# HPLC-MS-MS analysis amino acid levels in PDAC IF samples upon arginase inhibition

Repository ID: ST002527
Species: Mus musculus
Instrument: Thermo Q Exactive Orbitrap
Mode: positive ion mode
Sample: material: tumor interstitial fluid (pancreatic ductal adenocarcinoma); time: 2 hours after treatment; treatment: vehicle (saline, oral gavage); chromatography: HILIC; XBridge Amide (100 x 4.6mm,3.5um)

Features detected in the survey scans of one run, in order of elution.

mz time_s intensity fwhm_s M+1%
422.3252 324 3.6e5 7 32
242.2840 324 3.6e5 6 -
288.2893 324 3.2e5 7 -
452.3727 324 3.0e5 7 -
286.3099 324 2.9e5 7 27
302.3048 324 2.8e5 6 15
368.4242 324 2.8e5 6 33
454.3887 324 2.5e5 7 -
312.3617 324 2.4e5 6 -
423.2739 324 2.2e5 7 32
244.2632 324 2.0e5 7 -
416.3722 324 2.0e5 6 -
379.2486 324 1.9e5 7 -
285.2898 324 1.9e5 4 -
313.3208 324 1.9e5 6 -
456.4029 324 1.8e5 6 38
327.2003 324 1.7e5 7 -
450.3588 324 1.7e5 6 -
443.2320 324 1.7e5 6 -
335.2209 324 1.5e5 7 -
320.2941 324 1.3e5 6 -
369.3826 324 1.3e5 6 -
241.1907 324 1.3e5 7 -
268.2033 324 1.3e5 7 -
324.2434 324 1.2e5 6 -
348.3250 324 1.2e5 6 -
325.3211 324 1.2e5 6 -
399.3574 324 1.2e5 6 -
372.2419 324 1.2e5 6 -
467.2241 324 1.2e5 7 -
318.2786 324 1.1e5 6 -
340.3927 324 1.1e5 6 -
274.2737 324 1.0e5 6 -
438.3374 324 1.0e5 6 -
218.1899 324 9.8e4 6 -
414.3563 324 9.0e4 7 -
193.1558 324 8.9e4 11 -
469.1947 324 8.7e4 7 -
318.2994 324 8.1e4 16 -
89.0573 324 7.2e4 7 -
232.1904 324 6.6e4 7 -
379.1725 324 6.3e4 7 -
267.1603 324 6.1e4 6 -
403.2080 324 6.0e4 10 -
272.2583 324 4.3e4 11 -
442.3881 324 3.7e4 6 -
483.2222 325 8.5e5 7 16
447.1509 325 7.9e5 8 19
283.1747 325 7.3e5 7 11
497.2351 325 5.5e5 7 17
401.2608 325 1.7e5 7 61
374.3262 325 1.6e5 6 -
349.1824 325 1.5e5 8 -
446.3243 325 1.5e5 7 -
288.2530 325 1.3e5 10 -
178.0893 325 1.3e5 7 -
431.1772 325 1.2e5 10 -
133.0858 325 1.1e5 11 -
393.2083 325 1.1e5 6 -
406.2027 325 9.6e4 7 -
316.2838 325 7.9e4 8 -
362.7586 325 7.4e4 6 -
297.2014 325 6.6e4 7 -
186.2215 325 6.1e4 7 -
282.2786 325 5.5e4 8 -
82.0417 325 5.0e4 61 -
79.0415 325 3.3e4 65 -
261.1305 326 7.1e5 8 -
305.1565 326 3.5e5 7 -
467.2482 326 2.6e5 11 19
489.3131 326 1.9e5 10 46
467.3001 326 1.8e5 8 42
69.0447 326 1.3e5 9 -
386.3259 326 1.3e5 6 -
89.0708 326 1.2e5 9 -
456.4161 326 9.8e4 6 -
185.1647 326 8.5e4 14 -
123.0393 326 6.6e4 6 -
164.0816 328 1.8e5 9 -
440.3087 328 9.6e4 7 -
119.0602 328 8.8e4 7 -
228.2318 328 6.2e4 134 -
477.7643 328 4.2e4 6 -
394.2944 329 6.3e5 9 23
124.0522 329 3.7e5 9 -
308.1618 329 1.9e5 9 -
206.1385 329 1.9e5 11 -
228.1728 329 1.5e5 9 -
253.1325 329 1.2e5 6 -
292.1881 329 8.9e4 7 -
80.0494 329 7.9e4 55 -
212.9383 329 7.8e4 6 -
494.3593 329 6.8e4 7 -
196.9642 329 5.6e4 6 -
198.0103 329 5.5e4 14 -
200.1450 329 3.2e4 10 -
328.2588 331 8.3e5 9 17
168.1228 331 7.5e5 9 8
112.8956 331 3.3e5 14 -
208.1541 331 3.2e5 10 -
